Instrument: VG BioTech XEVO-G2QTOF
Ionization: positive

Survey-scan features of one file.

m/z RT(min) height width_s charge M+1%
193.922 13.26 2.9e2 1 - -
158.004 13.26 3.6e2 6 - -
112.018 13.26 2.7e2 3 - -
142.961 13.27 4.7e2 2 - -
139.964 13.29 5.2e2 6 - -
258.886 13.29 3.4e2 2 - -
184.985 13.29 5.0e2 2 - -
171.995 13.29 3.0e2 3 - -
158.001 13.30 3.7e2 1 - -
182.962 13.31 4.4e2 2 - -
135.946 13.31 2.7e2 2 - -
258.889 13.31 3.4e2 2 - -
156.966 13.32 5.0e2 2 - -
163.941 13.32 3.0e2 5 - -
118.942 13.32 2.9e2 0 - -
143.960 13.33 4.8e2 5 1 12
171.995 13.33 3.0e2 1 - -
142.962 13.34 3.9e2 3 - -
171.992 13.34 2.8e2 1 - -
145.928 13.34 2.7e2 1 - -
145.932 13.34 2.8e2 2 - -
182.963 13.34 4.3e2 1 - -
118.945 13.34 2.8e2 1 - -
154.966 13.34 2.7e2 2 - -
176.972 13.35 2.9e2 3 - -
258.888 13.36 2.9e2 1 - -
118.943 13.37 3.1e2 1 - -
139.964 13.38 3.2e2 1 - -
154.991 13.38 3.3e2 3 - -
182.961 13.38 3.6e2 2 - -
163.940 13.38 3.1e2 1 - -
154.968 13.39 2.6e2 1 - -
139.963 13.41 5.0e2 4 - -
128.953 13.41 3.9e2 1 - -
111.019 13.41 3.1e2 1 - -
158.002 13.43 3.6e2 1 - -
143.960 13.43 5.0e2 1 - -
117.935 13.43 2.8e2 2 - -
163.940 13.44 3.1e2 1 - -
111.021 13.45 3.2e2 1 - -
128.951 13.45 3.6e2 2 - -
110.020 13.45 3.6e2 1 - -
182.961 13.45 3.6e2 2 - -
158.003 13.46 3.1e2 1 - -
182.990 13.47 4.6e2 1 - -
145.930 13.47 3.5e2 8 - -
118.943 13.49 4.1e2 4 - -
182.962 13.49 3.3e2 3 - -
184.985 13.50 3.6e2 2 - -
142.961 13.52 4.7e2 2 - -
128.951 13.52 3.7e2 1 - -
163.940 13.55 4.5e2 2 - -
117.938 13.55 3.0e2 1 - -
128.952 13.55 2.7e2 1 - -
156.965 13.56 3.1e2 1 - -
118.942 13.57 4.9e2 5 - -
182.986 13.57 6.3e2 3 - -
182.964 13.58 4.2e2 1 - -
117.935 13.58 2.7e2 3 - -
184.987 13.59 3.0e2 1 - -
142.960 13.59 3.5e2 3 - -
145.929 13.59 3.2e2 1 - -
158.003 13.60 2.7e2 1 - -
128.951 13.61 3.2e2 1 1 11
118.943 13.62 5.0e2 4 - -
146.937 13.63 2.8e2 0 - -
139.965 13.63 2.9e2 1 - -
176.972 13.64 3.4e2 2 - -
182.985 13.64 5.0e2 4 - -
117.933 13.64 2.7e2 1 - -
128.949 13.66 3.2e2 1 - -
139.963 13.66 3.9e2 1 - -
145.930 13.66 4.3e2 2 - -
130.968 13.66 3.7e2 3 - -
128.951 13.69 3.4e2 2 - -
118.941 13.69 5.1e2 1 - -
143.961 13.70 3.8e2 2 - -
128.952 13.70 3.3e2 1 - -
163.941 13.71 3.9e2 4 - -
130.967 13.71 3.1e2 2 - -
186.959 13.72 4.9e2 1 - -
145.931 13.72 4.5e2 2 - -
143.959 13.73 4.2e2 1 - -
117.935 13.73 2.6e2 2 - -
142.960 13.75 3.0e2 4 - -
158.001 13.75 2.7e2 1 - -
182.986 13.75 4.2e2 7 - -
130.965 13.76 3.4e2 1 - -
176.971 13.77 2.9e2 2 - -
143.959 13.77 3.0e2 3 - -
117.935 13.78 2.7e2 1 - -
128.951 13.78 3.0e2 2 - -
130.967 13.79 3.7e2 3 - -
163.945 13.79 2.8e2 1 - -
145.929 13.80 2.7e2 1 - -
184.987 13.81 3.6e2 0 - -
163.941 13.82 3.8e2 1 - -
176.973 13.83 2.8e2 1 - -
182.983 13.83 3.6e2 1 - -
113.964 13.84 4.8e2 3 - -
143.960 13.86 4.6e2 2 - -
159.974 13.87 4.0e2 1 - -
176.973 13.87 4.1e2 2 - -
186.957 13.89 5.7e2 5 - -
145.930 13.89 2.9e2 1 - -
163.940 13.89 3.3e2 1 - -
130.965 13.90 2.6e2 1 - -
143.957 13.91 3.0e2 1 - -
118.942 13.91 5.2e2 3 - -
182.986 13.91 3.7e2 3 - -
184.986 13.93 3.5e2 1 - -
128.950 13.93 3.3e2 1 - -
130.966 13.93 4.3e2 2 - -
163.941 13.95 4.1e2 4 - -
176.972 13.95 2.7e2 1 - -
128.954 13.95 2.7e2 0 - -
143.959 13.96 3.5e2 3 - -
186.955 13.97 4.7e2 1 - -
130.967 14.00 4.0e2 1 - -
143.961 14.00 3.7e2 2 - -
182.989 14.00 3.1e2 1 - -
186.957 14.01 6.3e2 3 - -
130.967 14.01 3.7e2 4 - -
163.938 14.01 3.6e2 1 - -
145.931 14.02 3.6e2 2 - -
135.943 14.03 4.8e2 1 - -
128.951 14.04 3.0e2 1 - -
176.975 14.07 2.7e2 1 - -
143.959 14.07 3.7e2 2 - -
117.935 14.10 3.4e2 2 - -
163.944 14.11 3.6e2 1 - -
176.972 14.11 3.0e2 3 - -
163.940 14.12 4.2e2 5 - -
176.972 14.16 3.0e2 2 - -
130.964 14.17 2.7e2 0 - -
113.965 14.19 2.9e2 2 - -
117.936 14.19 2.8e2 1 - -
128.950 14.20 2.7e2 3 - -
143.959 14.20 4.1e2 4 - -
130.967 14.20 3.3e2 3 - -
113.962 14.21 2.7e2 1 - -
182.984 14.21 2.9e2 1 - -
176.972 14.22 3.8e2 0 - -
182.963 14.22 2.8e2 1 - -
130.967 14.24 3.4e2 1 - -
117.936 14.25 3.3e2 2 - -
186.956 14.26 5.1e2 2 - -
163.940 14.27 4.4e2 4 - -
118.942 14.27 3.1e2 1 - -
145.932 14.27 2.9e2 1 - -
163.944 14.28 2.9e2 2 - -
118.944 14.31 3.3e2 2 - -
113.963 14.31 3.7e2 3 - -
143.960 14.31 3.0e2 3 - -
118.940 14.31 2.9e2 2 - -
176.972 14.31 2.8e2 3 - -
130.970 14.33 2.8e2 1 - -
130.964 14.34 2.9e2 1 - -
143.958 14.34 3.0e2 2 - -
118.942 14.34 3.3e2 2 - -
171.150 14.34 3.1e2 2 - -
145.929 14.36 3.5e2 2 - -
117.934 14.36 3.0e2 4 - -
130.967 14.36 3.7e2 3 - -
176.970 14.37 3.1e2 1 - -
158.001 14.39 2.7e2 1 - -
163.942 14.40 4.8e2 1 - -
128.951 14.40 3.0e2 3 - -
145.932 14.41 2.7e2 0 - -
176.975 14.42 3.8e2 1 - -
143.960 14.42 3.6e2 3 - -
130.969 14.42 3.4e2 1 - -
163.944 14.42 3.1e2 1 - -
145.930 14.42 2.7e2 0 - -
130.964 14.43 2.8e2 0 - -
135.944 14.44 4.4e2 1 - -
128.948 14.44 2.7e2 1 - -
182.988 14.45 2.8e2 1 - -
130.966 14.46 4.2e2 2 - -
186.957 14.46 5.7e2 2 - -
145.932 14.47 3.2e2 1 - -
176.972 14.47 3.1e2 1 - -
143.962 14.47 3.0e2 1 - -
143.959 14.48 4.7e2 1 - -
128.950 14.48 2.7e2 1 - -
145.929 14.49 3.3e2 1 - -
186.956 14.51 6.0e2 7 - -
176.970 14.52 2.8e2 1 - -
186.959 14.53 5.6e2 1 1 6
176.974 14.53 2.8e2 1 - -
130.967 14.53 4.0e2 1 - -
143.962 14.54 3.0e2 1 - -
135.945 14.56 4.2e2 3 - -
128.948 14.56 3.8e2 1 - -
113.961 14.58 3.0e2 1 - -
163.939 14.60 3.7e2 1 - -
117.935 14.60 3.2e2 3 - -
143.956 14.60 3.1e2 1 - -
130.968 14.60 3.3e2 1 - -
182.986 14.61 4.0e2 3 - -
159.969 14.62 6.1e2 4 - -
176.971 14.62 3.8e2 2 - -
186.957 14.63 5.9e2 4 - -
163.943 14.64 3.1e2 1 - -
118.941 14.64 2.7e2 2 - -
145.931 14.64 3.4e2 3 - -
113.963 14.64 5.0e2 1 1 11
163.939 14.65 3.4e2 1 - -
176.970 14.65 2.9e2 1 - -
128.950 14.65 4.5e2 1 - -
186.954 14.66 4.8e2 1 - -
143.962 14.66 3.1e2 1 - -
135.945 14.66 4.8e2 4 - -
182.985 14.67 3.2e2 1 1 13
143.956 14.67 3.0e2 1 - -
182.961 14.67 2.7e2 1 - -
145.927 14.68 2.7e2 1 - -
130.967 14.70 4.2e2 4 - -
176.972 14.71 3.1e2 4 - -
113.964 14.73 3.3e2 1 - -
130.967 14.74 3.6e2 0 - -
186.958 14.75 4.6e2 1 - -
176.973 14.75 2.9e2 4 - -
163.942 14.78 3.4e2 1 - -
163.935 14.78 2.8e2 1 - -
182.960 14.78 2.7e2 1 - -
145.929 14.79 3.3e2 2 - -
143.959 14.80 3.7e2 2 - -
130.969 14.81 3.5e2 2 1 14
186.954 14.82 5.9e2 1 - -
143.957 14.83 3.4e2 1 - -
130.966 14.83 4.5e2 2 - -
128.952 14.86 2.8e2 1 - -
143.956 14.86 2.9e2 1 - -
113.963 14.86 4.2e2 1 - -
143.960 14.87 3.6e2 2 - -
176.972 14.88 3.2e2 3 - -
145.927 14.89 3.0e2 1 - -
128.953 14.89 2.8e2 1 - -
176.969 14.89 2.7e2 1 - -
163.941 14.90 3.8e2 5 - -
143.958 14.90 3.1e2 1 - -
176.973 14.90 3.1e2 1 - -
145.930 14.92 3.3e2 1 - -
182.985 14.92 3.0e2 2 - -
135.944 14.94 4.1e2 3 - -
182.964 14.94 2.7e2 0 - -
163.939 14.95 2.7e2 1 - -
176.971 14.97 3.0e2 3 - -
